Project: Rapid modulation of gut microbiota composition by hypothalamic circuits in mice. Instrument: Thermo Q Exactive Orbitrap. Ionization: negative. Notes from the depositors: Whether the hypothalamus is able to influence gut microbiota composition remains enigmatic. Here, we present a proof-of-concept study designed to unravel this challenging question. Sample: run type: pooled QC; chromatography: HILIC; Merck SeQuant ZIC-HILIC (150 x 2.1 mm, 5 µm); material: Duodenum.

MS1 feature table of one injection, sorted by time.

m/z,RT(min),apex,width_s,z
183.005,4.33,1.2e5,45,-
769.505,4.33,8.2e4,23,1
436.168,4.33,6.5e4,13,-
182.925,4.33,6.2e4,36,-
139.016,4.33,5.2e4,45,-
416.193,4.33,5.0e4,29,-
154.027,4.33,3.8e4,105,-
302.066,4.39,4.3e5,13,-
280.078,4.39,3.9e5,16,-
773.536,4.39,3.5e5,23,1
253.060,4.39,3.2e5,16,-
329.103,4.39,3.1e5,16,1
134.048,4.39,2.4e5,16,-
329.085,4.39,2.1e5,13,-
261.109,4.39,1.3e5,16,-
186.078,4.39,1.1e5,19,-
439.161,4.39,1.1e5,32,-
255.057,4.39,9.1e4,13,-
771.519,4.39,6.3e4,16,-
137.000,4.39,4.8e4,52,-
377.146,4.39,4.6e4,16,-
115.016,4.39,4.2e4,45,-
148.025,4.39,3.6e4,16,-
666.164,4.39,3.0e4,59,-
130.994,4.39,2.4e4,36,-
113.019,4.39,2.1e4,26,-
745.503,4.44,5.4e5,23,1
218.067,4.44,4.5e5,13,-
775.551,4.44,1.7e5,26,1
528.263,4.44,1.4e5,29,1
511.255,4.44,1.2e5,29,-
351.116,4.44,9.9e4,23,-
521.238,4.44,9.7e4,19,-
371.194,4.44,9.4e4,26,-
376.119,4.44,7.9e4,13,-
395.134,4.44,7.4e4,36,-
162.032,4.44,5.1e4,72,-
142.999,4.44,4.5e4,46,-
120.040,4.44,4.1e4,42,-
364.128,4.44,3.8e4,16,-
885.555,4.44,3.1e4,49,-
112.017,4.44,2.2e4,16,-
91.027,4.50,1.7e5,78,-
130.052,4.50,1.1e5,26,-
324.097,4.50,9.7e4,32,-
422.153,4.50,9.1e4,23,-
83.060,4.50,3.9e4,13,-
161.011,4.50,2.5e4,23,-
271.069,4.55,5.2e5,13,-
198.027,4.55,2.4e5,16,-
225.063,4.55,2.1e5,16,-
156.031,4.55,1.4e5,16,-
270.145,4.55,9.6e4,16,-
282.066,4.55,9.2e4,16,-
310.932,4.55,7.6e4,55,-
306.122,4.55,6.0e4,19,-
251.059,4.55,5.6e4,32,-
339.200,4.55,4.4e4,39,-
191.003,4.55,4.2e4,13,-
178.027,4.55,4.1e4,55,-
293.051,4.55,4.0e4,13,-
182.982,4.60,4.2e5,56,-
288.120,4.60,2.2e5,26,-
337.039,4.60,1.8e5,32,-
112.991,4.60,8.5e4,108,-
226.036,4.60,8.2e4,16,-
203.020,4.60,8.0e4,16,-
308.081,4.60,6.7e4,23,-
218.013,4.60,5.7e4,26,-
193.036,4.60,5.4e4,72,-
183.058,4.60,5.3e4,36,-
92.026,4.60,5.2e4,13,-
649.360,4.60,4.2e4,13,-
168.982,4.60,3.6e4,39,-
99.927,4.60,3.4e4,36,-
263.038,4.66,5.7e5,16,1
245.984,4.66,4.0e5,49,-
66.010,4.66,3.4e5,16,-
276.989,4.66,2.4e5,16,-
113.026,4.66,2.1e5,19,-
329.081,4.66,1.5e5,26,-
278.986,4.66,1.2e5,19,-
241.047,4.66,1.0e5,19,-
255.010,4.66,9.4e4,59,-
296.081,4.66,8.4e4,29,-
186.042,4.66,8.4e4,29,-
237.026,4.66,8.0e4,62,-
401.146,4.66,7.9e4,19,-
499.273,4.66,7.8e4,13,-
329.030,4.66,6.0e4,36,-
312.929,4.66,5.7e4,36,-
387.130,4.66,5.3e4,26,-
274.023,4.66,4.7e4,46,-
168.990,4.66,2.8e4,32,-
131.036,4.71,5.5e5,26,-
239.077,4.71,3.3e5,26,-
71.014,4.71,2.5e5,19,-
533.165,4.71,2.4e5,19,1
196.055,4.71,2.3e5,33,-
136.893,4.71,1.1e5,26,-
132.032,4.71,9.9e4,23,-
84.010,4.71,9.0e4,49,-
101.025,4.71,8.4e4,33,-
243.992,4.71,7.8e4,26,-
290.082,4.71,5.5e4,16,-
122.977,4.71,5.3e4,46,-
164.048,4.71,4.4e4,23,-
380.175,4.71,4.2e4,39,-
396.091,4.71,3.7e4,23,-
116.037,4.71,3.6e4,52,-
135.896,4.71,3.5e4,13,-
291.083,4.76,4.8e5,16,-
182.982,4.76,3.8e5,59,-
134.896,4.76,3.3e5,26,-
228.983,4.76,2.4e5,265,-
228.985,4.76,2.3e5,20,-
245.078,4.76,1.4e5,16,-
265.082,4.76,1.4e5,16,-
163.062,4.76,1.2e5,20,-
138.032,4.76,1.0e5,33,-
112.983,4.76,9.4e4,13,-
305.013,4.76,8.2e4,46,-
140.011,4.76,7.0e4,144,-
204.089,4.76,6.4e4,20,-
163.016,4.76,5.5e4,69,-
205.072,4.76,4.0e4,20,-
171.948,4.76,3.7e4,104,-
162.895,4.76,3.7e4,49,-
204.042,4.76,2.6e4,36,-
119.036,4.82,6.2e5,49,-
281.055,4.82,4.3e5,13,-
570.311,4.82,3.9e5,23,1
136.864,4.82,3.5e5,23,-
223.050,4.82,3.3e5,16,-
169.052,4.82,3.2e5,52,-
308.073,4.82,1.8e5,13,-
347.135,4.82,1.5e5,20,-
702.367,4.82,1.4e5,16,-
236.060,4.82,1.2e5,16,-
225.047,4.82,1.1e5,13,-
283.052,4.82,1.1e5,13,-
161.047,4.82,1.0e5,33,-
69.009,4.82,7.0e4,39,-
109.042,4.82,6.9e4,68,-
125.000,4.82,6.5e4,36,-
191.995,4.82,6.1e4,65,-
195.812,4.82,6.0e4,16,-
255.822,4.82,6.0e4,16,-
140.987,4.82,5.4e4,26,-
265.148,4.82,5.3e4,43,-
145.063,4.82,5.2e4,20,-
197.809,4.82,5.1e4,20,-
127.941,4.82,5.0e4,52,-
157.873,4.82,4.8e4,16,-
152.000,4.82,4.3e4,176,-
205.036,4.82,4.2e4,39,-
127.053,4.82,3.7e4,33,-
664.339,4.82,3.6e4,13,-
146.037,4.82,3.5e4,46,-
162.840,4.87,6.8e5,20,-
160.843,4.87,6.7e5,20,-
231.932,4.87,3.9e5,29,-
133.015,4.87,3.8e5,29,-
66.010,4.87,3.8e5,56,-
182.998,4.87,3.2e5,46,-
186.026,4.87,3.2e5,29,-
245.114,4.87,2.9e5,16,-
211.029,4.87,2.8e5,33,-
157.028,4.87,2.5e5,16,-
259.022,4.87,2.2e5,16,-
96.010,4.87,2.2e5,36,-
164.837,4.87,2.1e5,16,-
207.052,4.87,2.0e5,16,-
99.010,4.87,1.5e5,29,-
183.005,4.87,1.4e5,46,-
359.157,4.87,1.3e5,13,-
332.146,4.87,1.3e5,16,-
556.332,4.87,1.3e5,23,1
187.862,4.87,1.2e5,20,-
286.041,4.87,1.1e5,26,-
738.509,4.87,1.0e5,23,1
124.016,4.87,9.8e4,69,-
165.032,4.87,9.3e4,78,-
189.042,4.87,9.2e4,26,-
507.223,4.87,9.1e4,20,-
167.057,4.87,9.0e4,13,-
138.021,4.87,8.9e4,39,-
166.016,4.87,8.9e4,33,-
256.059,4.87,8.1e4,13,-
156.006,4.87,7.9e4,36,-
82.947,4.87,7.8e4,52,-
153.024,4.87,7.7e4,20,-
191.020,4.87,7.6e4,23,-
100.005,4.87,7.5e4,49,-
139.005,4.87,7.5e4,59,-
241.013,4.87,7.5e4,42,-
80.966,4.87,7.2e4,23,-
261.019,4.87,7.1e4,20,-
143.000,4.87,7.0e4,16,-
417.199,4.87,7.0e4,26,-
